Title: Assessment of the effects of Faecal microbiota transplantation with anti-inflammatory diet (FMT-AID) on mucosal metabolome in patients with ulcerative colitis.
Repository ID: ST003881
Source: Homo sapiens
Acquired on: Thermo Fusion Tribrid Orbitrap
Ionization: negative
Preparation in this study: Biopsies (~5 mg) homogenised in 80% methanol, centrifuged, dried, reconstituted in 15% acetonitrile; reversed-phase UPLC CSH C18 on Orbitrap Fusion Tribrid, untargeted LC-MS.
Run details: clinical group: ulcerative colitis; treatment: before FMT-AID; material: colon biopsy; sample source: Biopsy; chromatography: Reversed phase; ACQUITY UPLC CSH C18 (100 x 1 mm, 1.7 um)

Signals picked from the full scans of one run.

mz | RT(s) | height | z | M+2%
371.0875 | 497 | 7.9e4 | - | -
791.3599 | 497 | 7.4e4 | - | -
569.3677 | 497 | 7.1e4 | - | -
392.1833 | 497 | 5.4e4 | - | -
297.1346 | 497 | 4.3e4 | - | -
335.1105 | 497 | 4.0e4 | - | -
259.0284 | 497 | 2.4e4 | - | -
208.0615 | 498 | 2.5e5 | 1 | -
173.0818 | 498 | 1.7e5 | - | -
198.0156 | 498 | 1.0e5 | - | -
828.4012 | 498 | 5.0e4 | 1 | -
535.2417 | 498 | 4.4e4 | - | -
457.2312 | 498 | 3.3e4 | - | -
164.0716 | 498 | 3.0e4 | - | -
235.9952 | 498 | 1.9e4 | - | -
445.2138 | 498 | 1.7e4 | - | -
561.2248 | 498 | 1.6e4 | - | -
202.0907 | 500 | 7.7e4 | - | -
403.2343 | 500 | 3.9e4 | - | -
425.2411 | 500 | 3.5e4 | - | -
390.2405 | 500 | 2.2e4 | - | -
101.9414 | 500 | 1.9e4 | - | -
420.1604 | 500 | 1.7e4 | - | -
528.2683 | 500 | 1.6e4 | - | -
589.3043 | 502 | 1.6e5 | 1 | -
555.3521 | 502 | 6.2e4 | - | -
529.2132 | 502 | 3.8e4 | - | -
463.2209 | 502 | 3.2e4 | - | -
317.1145 | 502 | 1.5e4 | - | -
189.1132 | 504 | 1.9e5 | - | -
615.3371 | 504 | 1.1e5 | - | -
231.1239 | 504 | 1.1e5 | - | -
649.7712 | 504 | 6.1e4 | 2 | -
591.3203 | 504 | 5.4e4 | - | -
538.7503 | 504 | 3.7e4 | - | -
241.1083 | 504 | 2.9e4 | - | -
422.1762 | 505 | 1.1e5 | - | -
729.3957 | 505 | 6.8e4 | - | -
485.1539 | 505 | 2.6e4 | 2 | -
322.1148 | 505 | 2.5e4 | - | -
389.1250 | 505 | 2.2e4 | - | -
258.9603 | 505 | 2.2e4 | - | -
193.0506 | 507 | 2.5e5 | 1 | -
528.7115 | 507 | 7.1e4 | - | -
153.8685 | 507 | 3.5e4 | - | -
261.0384 | 507 | 3.2e4 | - | -
354.2040 | 507 | 2.9e4 | - | -
376.1343 | 507 | 2.7e4 | - | -
745.3106 | 507 | 2.1e4 | - | -
183.0298 | 507 | 1.7e4 | - | -
287.1504 | 507 | 1.6e4 | - | -
400.1918 | 509 | 1.2e5 | 1 | -
431.2294 | 509 | 9.7e4 | 1 | -
432.1817 | 509 | 8.4e4 | 1 | -
168.0301 | 509 | 6.3e4 | - | -
125.0971 | 509 | 4.8e4 | - | -
287.0232 | 509 | 3.4e4 | - | -
617.2954 | 509 | 3.1e4 | - | -
429.2501 | 509 | 3.0e4 | - | -
418.1660 | 509 | 2.2e4 | - | -
539.1828 | 509 | 2.1e4 | - | -
372.2146 | 509 | 1.9e4 | - | -
515.2190 | 510 | 1.3e5 | 1 | -
243.1240 | 510 | 9.0e4 | - | -
183.0046 | 510 | 3.1e4 | - | -
421.2006 | 510 | 2.3e4 | - | -
155.8655 | 510 | 2.3e4 | - | -
130.9289 | 510 | 1.5e4 | - | -
108.9019 | 510 | 1.5e4 | - | -
448.2195 | 510 | 1.5e4 | - | -
171.1026 | 512 | 2.1e5 | - | -
241.0732 | 512 | 1.3e5 | - | -
337.1233 | 512 | 9.3e4 | 1 | -
119.9469 | 512 | 5.4e4 | - | -
556.3726 | 512 | 4.9e4 | - | -
213.0745 | 512 | 4.6e4 | - | -
237.1134 | 512 | 3.7e4 | - | -
121.9439 | 512 | 1.9e4 | - | -
427.2345 | 512 | 1.6e4 | - | -
91.0051 | 512 | 1.5e4 | - | -
359.1255 | 514 | 1.7e5 | 1 | -
770.3961 | 514 | 1.0e5 | - | -
317.1511 | 514 | 7.6e4 | 1 | -
211.0976 | 514 | 3.9e4 | - | -
238.9318 | 514 | 3.6e4 | - | -
245.1397 | 514 | 3.4e4 | - | -
203.1289 | 514 | 2.2e4 | - | -
332.9223 | 514 | 1.8e4 | - | -
221.9867 | 516 | 2.9e4 | - | -
255.0879 | 516 | 2.1e4 | - | -
466.1663 | 516 | 1.8e4 | - | -
218.9969 | 516 | 1.5e4 | - | -
200.1292 | 517 | 5.2e4 | - | -
241.0121 | 517 | 3.8e4 | - | -
243.0431 | 517 | 3.3e4 | - | -
814.3859 | 517 | 3.2e4 | - | -
182.0458 | 517 | 2.9e4 | - | -
434.1773 | 517 | 2.8e4 | - | -
343.0035 | 517 | 2.6e4 | - | -
135.8946 | 517 | 2.5e4 | - | -
221.8425 | 517 | 1.6e4 | - | -
347.0349 | 517 | 1.5e4 | - | -
152.0022 | 519 | 4.3e4 | - | -
161.0454 | 519 | 4.1e4 | - | -
316.8750 | 519 | 3.9e4 | - | -
134.8659 | 519 | 3.8e4 | - | -
177.0556 | 519 | 2.6e4 | - | -
161.8424 | 519 | 2.0e4 | - | -
231.1603 | 519 | 2.0e4 | - | -
163.8394 | 519 | 1.9e4 | - | -
332.8492 | 519 | 1.8e4 | - | -
170.9441 | 519 | 1.5e4 | - | -
102.9567 | 521 | 2.5e5 | - | -
214.1450 | 521 | 1.8e5 | - | -
215.0329 | 521 | 1.3e5 | - | -
128.9595 | 521 | 1.0e5 | - | -
180.9730 | 521 | 9.5e4 | - | -
199.0976 | 521 | 9.0e4 | - | -
104.9538 | 521 | 8.2e4 | - | -
463.2558 | 521 | 8.2e4 | 1 | -
92.9279 | 521 | 6.7e4 | - | -
385.2239 | 521 | 6.2e4 | - | -
191.9948 | 521 | 4.6e4 | - | -
94.9250 | 521 | 4.4e4 | - | -
181.9660 | 521 | 4.1e4 | - | -
360.2398 | 521 | 3.8e4 | - | -
217.0299 | 521 | 3.8e4 | - | -
205.8397 | 521 | 3.3e4 | - | -
264.9347 | 521 | 2.7e4 | - | -
126.0031 | 521 | 2.6e4 | - | -
273.1348 | 521 | 2.6e4 | - | -
201.8892 | 521 | 2.4e4 | - | -
209.0667 | 521 | 2.2e4 | - | -
288.1279 | 521 | 2.2e4 | - | -
306.9196 | 521 | 2.1e4 | - | -
203.8863 | 521 | 1.7e4 | - | -
452.1507 | 523 | 9.8e4 | 1 | -
185.0819 | 523 | 4.1e4 | - | -
319.1668 | 523 | 3.9e4 | - | -
453.6832 | 523 | 2.7e4 | - | -
694.3717 | 523 | 2.1e4 | - | -
558.2793 | 523 | 2.1e4 | - | -
181.0717 | 524 | 1.3e5 | - | -
146.0458 | 524 | 1.1e5 | - | -
279.0393 | 524 | 9.8e4 | 1 | 35
179.0561 | 524 | 9.0e4 | - | -
277.1086 | 524 | 7.1e4 | - | -
158.8467 | 524 | 6.8e4 | - | -
248.8873 | 524 | 4.4e4 | - | -
256.0596 | 524 | 4.1e4 | - | -
92.9199 | 524 | 3.4e4 | - | -
165.0556 | 524 | 3.4e4 | - | -
166.8331 | 524 | 3.0e4 | - | -
130.8750 | 524 | 2.8e4 | - | -
168.8754 | 524 | 2.6e4 | - | -
229.9161 | 524 | 2.3e4 | - | -
161.8756 | 524 | 2.3e4 | - | -
124.8945 | 524 | 2.2e4 | - | -
208.9851 | 524 | 2.1e4 | - | -
384.8627 | 524 | 2.1e4 | - | -
118.0508 | 524 | 2.0e4 | - | -
155.0713 | 524 | 1.8e4 | - | -
104.0352 | 524 | 1.8e4 | - | -
294.9538 | 524 | 1.7e4 | - | -
177.0404 | 524 | 1.6e4 | - | -
152.0352 | 526 | 7.4e4 | - | -
671.3097 | 526 | 3.5e4 | - | -
207.8368 | 526 | 3.5e4 | - | -
283.1192 | 526 | 2.1e4 | - | -
223.0285 | 526 | 2.0e4 | - | -
217.8656 | 526 | 1.6e4 | - | -
159.1026 | 528 | 2.4e5 | - | -
258.1715 | 528 | 8.7e4 | - | -
255.8223 | 528 | 5.9e4 | - | -
257.8194 | 528 | 5.7e4 | - | -
227.1290 | 528 | 4.5e4 | - | -
222.0022 | 528 | 2.0e4 | - | -
267.1243 | 528 | 1.6e4 | - | -
313.1199 | 530 | 6.5e4 | 1 | -
343.2131 | 530 | 4.2e4 | - | -
178.0509 | 530 | 4.1e4 | - | -
148.9496 | 530 | 2.2e4 | - | -
226.0651 | 530 | 2.1e4 | - | -
387.1152 | 530 | 2.1e4 | - | -
207.0300 | 530 | 1.7e4 | - | -
405.1927 | 531 | 1.7e5 | 1 | -
422.1829 | 531 | 1.2e5 | - | -
171.1026 | 531 | 9.0e4 | - | -
151.0260 | 531 | 6.1e4 | - | -
145.0618 | 531 | 4.5e4 | - | -
223.0961 | 531 | 3.4e4 | - | -
269.9380 | 531 | 2.6e4 | - | -
173.1043 | 531 | 2.5e4 | - | -
342.8779 | 531 | 2.4e4 | - | -
410.8655 | 531 | 2.1e4 | - | -
178.9203 | 531 | 1.7e4 | - | -
124.8856 | 531 | 1.6e4 | - | -
128.0352 | 533 | 2.5e5 | - | -
128.8780 | 533 | 2.1e5 | - | -
135.0311 | 533 | 1.6e5 | - | -
